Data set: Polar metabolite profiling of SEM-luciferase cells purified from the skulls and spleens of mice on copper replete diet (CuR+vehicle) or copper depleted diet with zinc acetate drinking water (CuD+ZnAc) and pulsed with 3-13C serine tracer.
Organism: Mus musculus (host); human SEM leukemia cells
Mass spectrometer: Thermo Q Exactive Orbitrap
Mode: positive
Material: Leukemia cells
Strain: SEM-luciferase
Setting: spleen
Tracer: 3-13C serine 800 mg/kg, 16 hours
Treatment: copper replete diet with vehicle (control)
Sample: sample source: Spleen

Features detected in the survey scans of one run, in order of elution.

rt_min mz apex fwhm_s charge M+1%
11.73 436.317 1.1e5 19 - -
11.73 96.080 1.0e5 20 - -
11.73 419.059 8.6e4 16 - -
11.73 143.045 8.3e4 23 - -
11.75 274.033 8.9e5 15 1 17
11.75 407.008 4.4e5 9 1 22
11.75 165.050 2.4e5 13 - -
11.75 207.060 2.3e5 17 - -
11.75 124.041 2.1e5 13 - -
11.75 700.938 2.0e5 10 - -
11.75 364.049 1.9e5 20 - -
11.75 236.994 1.9e5 21 - -
11.75 720.918 1.9e5 12 - -
11.75 191.066 1.8e5 16 - -
11.75 522.898 1.5e5 14 - -
11.75 210.059 1.4e5 19 - -
11.75 456.000 1.3e5 20 - -
11.75 472.311 1.2e5 99 - -
11.75 949.946 1.1e5 7 - -
11.75 712.117 1.1e5 6 - -
11.75 723.933 1.1e5 6 - -
11.75 356.066 1.0e5 10 - -
11.75 352.071 1.0e5 22 - -
11.75 305.039 1.0e5 12 - -
11.75 127.050 1.0e5 64 - -
11.75 185.183 9.6e4 113 - -
11.75 433.306 9.0e4 14 - -
11.75 240.239 8.7e4 17 - -
11.75 312.959 8.6e4 7 - -
11.75 489.332 8.3e4 8 - -
11.75 120.044 8.2e4 22 - -
11.77 278.003 2.6e5 15 - -
11.77 830.893 2.2e5 20 - -
11.77 353.990 1.4e5 10 - -
11.77 96.044 1.1e5 8 - -
11.77 289.046 8.3e4 14 - -
11.79 569.920 4.1e5 17 1 27
11.79 990.891 2.3e5 9 - -
11.79 625.961 1.5e5 13 - -
11.81 698.939 1.0e6 12 1 38
11.81 152.056 4.5e5 20 - -
11.81 604.888 4.1e5 15 - -
11.81 97.028 3.1e5 16 - -
11.81 97.026 2.2e5 12 - -
11.81 541.948 1.8e5 14 - -
11.81 647.929 1.4e5 12 - -
11.81 927.973 1.2e5 5 - -
11.83 621.536 7.8e5 39 - -
11.83 528.892 7.4e5 17 1 28
11.83 564.964 5.8e5 15 - -
11.83 317.037 4.9e5 28 - -
11.83 621.907 3.9e5 23 1 24
11.83 406.076 3.1e5 13 - -
11.83 437.067 3.0e5 71 - -
11.83 325.029 2.6e5 19 - -
11.83 292.972 2.4e5 15 - -
11.83 269.021 1.6e5 20 - -
11.83 426.966 1.4e5 20 - -
11.83 711.046 1.3e5 14 - -
11.83 396.177 1.1e5 20 - -
11.83 546.904 9.7e4 7 - -
11.83 166.070 9.5e4 12 - -
11.85 404.987 8.3e5 17 1 12
11.85 422.013 7.4e5 17 1 14
11.85 309.997 3.4e5 15 - -
11.85 712.187 3.0e5 15 - -
11.85 830.645 1.0e5 12 - -
11.85 295.143 9.8e4 66 - -
11.85 626.870 9.4e4 13 - -
11.87 176.994 1.9e5 12 - -
11.87 810.569 1.1e5 28 - -
11.87 269.203 1.1e5 152 - -
11.87 411.355 1.0e5 171 - -
11.89 396.373 3.0e5 275 - -
11.90 243.020 4.9e5 19 - -
11.90 828.727 3.5e5 41 - -
11.90 153.040 2.9e5 12 - -
11.90 213.014 1.4e5 15 - -
11.90 165.018 1.2e5 76 - -
11.90 413.974 1.1e5 12 - -
11.90 124.058 9.0e4 8 - -
11.92 378.047 8.8e5 16 1 16
11.92 429.264 2.8e5 119 - -
11.92 225.013 2.7e5 17 - -
11.92 828.894 2.5e5 7 - -
11.92 304.012 2.4e5 23 - -
11.92 264.064 2.3e5 12 - -
11.92 127.038 1.7e5 16 - -
11.92 435.954 1.5e5 17 - -
11.92 131.053 1.1e5 7 - -
11.92 175.180 1.1e5 52 - -
11.92 308.079 1.1e5 27 - -
11.92 196.096 9.7e4 8 - -
11.92 277.190 9.3e4 12 - -
11.92 455.077 8.9e4 10 - -
11.92 204.121 8.9e4 111 - -
11.92 228.119 8.8e4 20 - -
11.92 287.242 8.5e4 10 - -
11.94 828.226 9.4e5 51 - -
11.94 454.998 3.6e5 23 - -
11.94 345.034 3.4e5 22 - -
11.94 827.724 3.3e5 19 - -
11.94 387.012 2.7e5 13 - -
11.94 178.070 1.3e5 100 - -
11.94 706.622 1.1e5 10 - -
11.94 219.054 1.1e5 20 - -
11.94 433.306 1.0e5 8 - -
11.94 171.076 9.5e4 151 - -
11.94 340.071 9.3e4 8 - -
11.96 828.059 1.1e6 54 2 54
11.96 606.050 9.8e5 12 1 20
11.96 180.086 9.7e5 83 - -
11.96 340.987 8.7e5 21 - -
11.96 383.003 8.5e5 14 1 16
11.96 322.979 5.6e5 17 - -
11.96 362.969 2.5e5 20 - -
11.96 119.085 2.0e5 50 - -
11.96 322.020 1.7e5 21 - -
11.96 712.331 1.5e5 16 - -
11.96 823.397 1.4e5 7 3 109
11.96 249.018 1.3e5 12 - -
11.96 831.889 1.1e5 13 - -
11.96 752.483 1.0e5 19 - -
11.96 285.196 9.5e4 19 - -
11.96 705.760 8.8e4 5 - -
11.96 118.090 8.3e4 6 - -
11.98 398.974 2.0e5 14 - -
11.98 205.153 1.7e5 25 - -
12.00 628.033 9.6e4 7 - -
12.00 477.056 9.2e4 14 - -
12.02 176.139 6.7e5 145 - -
12.02 284.982 1.6e5 15 - -
12.02 823.565 1.5e5 20 - -
12.02 181.990 1.3e5 37 - -
12.02 366.281 9.2e4 38 - -
12.04 243.959 4.3e5 17 - -
12.04 206.053 2.2e5 16 - -
12.04 270.998 9.9e4 8 - -
12.04 259.931 8.2e4 6 - -
12.06 266.043 2.3e5 13 - -
12.06 147.112 1.4e5 22 - -
12.06 712.473 1.1e5 24 - -
12.06 118.090 9.8e4 6 - -
12.06 823.899 9.1e4 10 - -
12.08 267.188 1.2e5 53 - -
12.08 298.176 1.2e5 23 - -
12.08 198.075 1.1e5 98 - -
12.08 328.096 9.3e4 50 - -
12.12 427.062 2.6e5 14 - -
12.12 429.063 1.4e5 15 - -
12.12 433.014 1.3e5 14 - -
12.12 89.107 1.1e5 16 - -
12.12 124.058 9.3e4 83 - -
12.12 665.431 9.1e4 149 - -
12.14 266.959 4.7e5 43 - -
12.14 234.072 1.5e5 23 - -
12.14 627.167 9.4e4 14 - -
12.14 271.219 9.2e4 24 - -
12.16 527.909 6.3e5 14 1 27
12.16 711.903 2.0e5 6 - -
12.16 603.901 1.6e5 15 - -
12.16 409.055 1.1e5 13 - -
12.16 364.186 1.0e5 12 - -
12.16 468.361 9.8e4 183 - -
12.16 340.012 9.7e4 15 - -
12.16 106.086 8.6e4 6 - -
12.18 564.965 7.0e5 15 1 26
12.18 112.050 4.6e5 13 - -
12.18 712.187 2.1e5 14 - -
12.18 400.067 1.1e5 12 - -
12.18 352.987 1.1e5 12 - -
12.18 142.086 9.4e4 14 - -
12.18 181.060 9.0e4 105 - -
12.18 425.985 8.9e4 10 - -
12.19 404.003 7.4e5 15 1 11
12.19 522.954 7.0e5 13 1 21
12.19 324.045 2.6e5 19 - -
12.19 830.726 1.3e5 9 - -
12.19 283.181 1.0e5 21 - -
12.21 288.073 1.0e5 10 - -
12.21 463.046 9.1e4 15 - -
12.21 159.039 9.0e4 6 - -
12.21 170.081 8.2e4 38 - -
12.23 263.080 1.1e6 10 1 12
12.23 486.034 2.4e5 14 - -
12.23 480.069 1.6e5 16 - -
12.23 618.291 1.2e5 12 - -
12.23 640.011 8.2e4 10 - -
12.25 402.066 1.0e6 16 1 18
12.25 344.033 3.6e5 12 - -
12.25 185.128 2.1e5 24 - -
12.25 364.130 1.5e5 9 - -
12.27 407.021 4.4e5 16 - -
12.27 621.786 1.2e5 23 - -
12.27 112.086 9.8e4 46 - -
12.27 289.057 9.2e4 9 - -
12.27 85.076 8.6e4 40 - -
12.29 351.135 3.8e5 10 - -
12.29 190.162 2.6e5 18 - -
12.29 370.234 2.1e5 27 - -
12.29 436.317 8.6e4 76 - -
12.29 185.164 8.4e4 15 - -
12.29 160.096 8.4e4 40 - -
12.37 369.231 1.1e6 27 - -
12.39 119.085 1.7e5 8 - -
12.39 535.973 1.1e5 32 - -
12.41 424.079 9.2e5 12 1 18
12.43 614.982 1.1e5 21 - -
12.47 142.947 1.0e5 77 - -
12.47 259.106 9.9e4 11 - -
12.47 432.362 8.3e4 88 - -
12.49 132.076 1.5e5 27 - -
12.49 396.177 1.0e5 268 - -
12.49 710.761 9.4e4 9 - -
12.52 334.063 1.8e5 11 - -
12.54 357.233 2.9e5 25 - -
12.54 117.113 1.1e5 41 - -
12.54 150.127 9.2e4 44 - -
12.54 277.190 8.6e4 26 - -
12.56 254.102 1.0e5 80 - -
12.58 367.075 9.7e5 185 - -
12.58 142.938 1.5e5 51 - -
12.58 164.127 9.0e4 85 - -
12.60 446.069 3.6e5 14 - -
12.60 380.318 8.4e4 32 - -
12.62 115.086 8.6e5 18 - -
12.62 428.059 3.1e5 37 - -
12.62 119.085 1.8e5 14 - -
12.62 445.073 9.1e4 12 - -
12.62 128.106 8.8e4 48 - -
12.62 709.483 8.3e4 27 - -
12.64 70.065 1.4e5 23 - -
12.66 137.070 5.9e5 75 - -
12.66 386.074 1.4e5 14 - -
12.66 382.111 1.4e5 190 - -
12.66 370.149 8.8e4 126 - -
12.66 106.086 8.6e4 68 - -
12.66 312.264 8.2e4 34 - -
12.68 257.000 1.7e5 13 - -
12.68 708.453 1.1e5 159 - -
12.68 308.079 9.7e4 25 - -
12.68 363.039 8.4e4 9 - -
12.70 165.087 3.3e5 6 - -
12.70 309.029 2.6e5 193 - -
12.70 255.091 1.3e5 69 - -
12.70 333.072 1.2e5 29 - -
12.80 250.032 9.0e5 14 1 11
12.80 404.987 5.3e5 14 1 17
12.80 240.239 8.8e4 212 - -
12.82 598.034 5.3e5 15 1 23
12.82 565.943 4.2e5 15 - -
12.82 189.134 3.6e5 30 - -
12.82 585.926 2.4e5 19 - -
12.82 988.567 2.0e5 27 - -
12.82 933.753 1.4e5 8 - -
12.82 243.152 1.3e5 19 - -
12.82 602.989 1.2e5 13 - -
12.82 390.940 1.1e5 30 - -
12.82 431.909 8.8e4 13 - -
12.84 604.970 8.0e5 15 1 37
12.84 567.913 3.4e5 18 1 31
12.84 643.909 1.8e5 14 - -
12.84 988.917 8.6e4 8 - -
12.86 580.971 2.4e5 15 1 33
12.88 562.960 7.9e5 15 - -
12.88 444.006 6.7e5 16 - -
12.88 331.016 2.1e5 18 - -
12.88 548.936 9.7e4 14 - -
12.90 366.048 1.1e6 16 - -
12.90 364.049 2.9e5 21 - -
12.90 152.056 2.9e5 18 - -
12.90 118.081 9.7e4 90 - -
12.91 307.065 3.0e5 12 - -
12.91 988.684 2.5e5 21 - -
12.91 988.743 2.4e5 8 - -
12.91 989.036 1.3e5 11 - -
12.93 988.624 2.2e5 6 - -
12.93 988.802 2.0e5 22 - -
12.93 445.010 1.2e5 18 - -
12.95 371.003 3.0e5 18 - -
12.95 367.051 1.7e5 20 - -
12.99 988.390 1.2e5 12 - -
12.99 618.040 9.9e4 8 - -
13.03 162.131 1.3e5 18 - -
13.03 118.090 1.1e5 80 - -
13.03 188.211 8.6e4 43 - -
13.11 988.507 2.3e5 16 - -
13.11 242.207 8.9e4 33 - -
13.15 119.085 1.6e5 11 - -
13.19 709.616 1.1e5 8 - -
13.19 140.070 8.2e4 75 - -
13.21 144.101 1.6e5 27 - -
13.21 234.978 1.1e5 20 - -
13.21 353.308 8.5e4 23 - -
13.23 119.085 1.8e5 5 - -
13.23 621.661 1.1e5 14 - -
13.25 118.090 1.1e5 81 - -
13.29 164.920 1.5e5 30 - -
13.29 988.920 1.4e5 12 - -
13.29 533.354 8.4e4 92 - -
13.31 993.683 1.1e5 12 - -
13.36 128.953 2.0e5 35 - -
13.36 153.090 9.1e4 84 - -
13.38 162.008 1.6e5 84 - -
13.38 216.629 1.3e5 7 - -
13.38 179.035 1.3e5 25 - -
13.42 988.507 1.5e5 12 - -
13.46 449.312 1.7e5 186 - -
13.46 250.172 8.7e4 32 - -
13.46 156.174 8.7e4 42 - -
13.46 433.306 8.1e4 76 - -
13.48 325.147 1.3e5 23 - -
13.50 446.069 1.1e5 12 - -
13.50 172.188 8.5e4 190 - -
13.52 443.279 3.2e5 120 - -
13.52 422.013 1.1e5 14 - -
13.52 287.243 1.0e5 88 - -
13.54 366.022 7.8e5 19 - -
13.54 734.949 1.4e5 21 - -
13.54 407.032 1.3e5 14 - -
13.54 429.363 9.3e4 112 - -
13.54 271.219 8.4e4 25 - -
13.54 136.075 8.2e4 78 - -
13.56 258.102 1.1e6 8 - -
13.56 166.049 1.9e5 14 - -
13.56 463.978 1.8e5 19 - -
13.56 344.064 1.3e5 10 - -
13.56 383.110 8.8e4 8 - -
13.58 380.111 1.2e6 12 1 15
13.58 212.053 1.1e6 12 1 15
13.58 322.043 2.8e5 14 - -
13.58 714.360 1.9e5 28 - -
13.58 425.118 1.6e5 10 - -
13.58 952.608 1.4e5 33 - -
13.58 409.123 1.3e5 9 - -
13.58 618.040 1.3e5 27 - -
13.58 395.144 9.5e4 7 - -
13.58 150.054 9.5e4 47 - -
13.58 160.096 8.3e4 47 - -
13.60 240.046 3.7e5 13 - -
13.60 660.139 3.3e5 10 1 34
13.60 715.028 3.0e5 16 - -
13.60 339.087 1.8e5 9 - -
13.60 138.018 1.5e5 14 - -
13.60 463.070 1.5e5 13 - -
13.60 129.018 1.2e5 8 - -
13.60 262.043 1.2e5 22 - -
13.60 268.037 1.1e5 12 - -
13.60 185.091 1.0e5 105 - -
13.62 258.053 9.7e5 13 1 14
13.62 385.053 3.5e5 14 1 24
13.62 681.069 2.9e5 10 1 30
13.62 176.033 2.1e5 12 - -
13.62 419.059 1.9e5 67 - -
13.62 222.036 1.7e5 10 - -
13.62 152.034 1.6e5 19 - -
13.62 555.113 1.4e5 13 - -
13.62 498.142 1.2e5 8 - -
13.62 785.046 1.2e5 9 - -
13.62 299.076 1.2e5 9 - -
13.62 410.155 8.6e4 10 - -
13.64 120.101 4.4e5 250 - -
13.64 687.078 3.5e5 13 1 39
13.64 84.044 2.4e5 20 - -
13.64 779.852 2.2e5 50 - -
13.64 381.996 1.3e5 20 - -
13.64 156.028 1.3e5 17 - -
13.64 415.251 1.0e5 78 - -
13.64 481.053 1.0e5 7 - -
13.64 367.025 9.9e4 19 - -
13.64 312.264 9.7e4 143 - -
13.64 577.380 9.1e4 204 - -
13.66 468.153 8.1e5 10 1 23
13.66 388.003 2.0e5 22 - -
13.66 476.167 1.5e5 7 - -
13.66 177.101 1.3e5 43 - -
13.68 659.637 2.2e5 20 - -
13.68 457.295 1.5e5 119 - -
13.68 779.213 1.3e5 8 - -
13.69 779.578 4.8e5 32 - -
13.69 779.305 2.4e5 6 - -
13.69 779.943 2.1e5 29 - -
13.69 380.318 8.4e4 69 - -
13.71 714.527 7.6e5 26 - -
13.71 147.106 1.2e5 10 - -
13.73 160.075 5.6e5 70 1 12
13.73 119.085 2.0e5 17 - -
13.73 191.102 1.7e5 20 - -
13.73 828.392 1.5e5 7 - -
13.73 160.060 8.8e4 39 - -
13.75 714.443 4.4e5 27 - -
13.75 857.542 2.1e5 16 - -
13.75 659.945 1.4e5 27 - -
13.75 189.134 9.8e4 22 - -
13.77 714.693 8.8e5 41 - -
13.77 714.861 5.9e5 33 - -
13.77 779.761 3.5e5 26 - -
13.77 857.442 2.3e5 21 - -
13.77 154.123 2.2e5 20 - -
13.77 617.915 1.1e5 13 - -
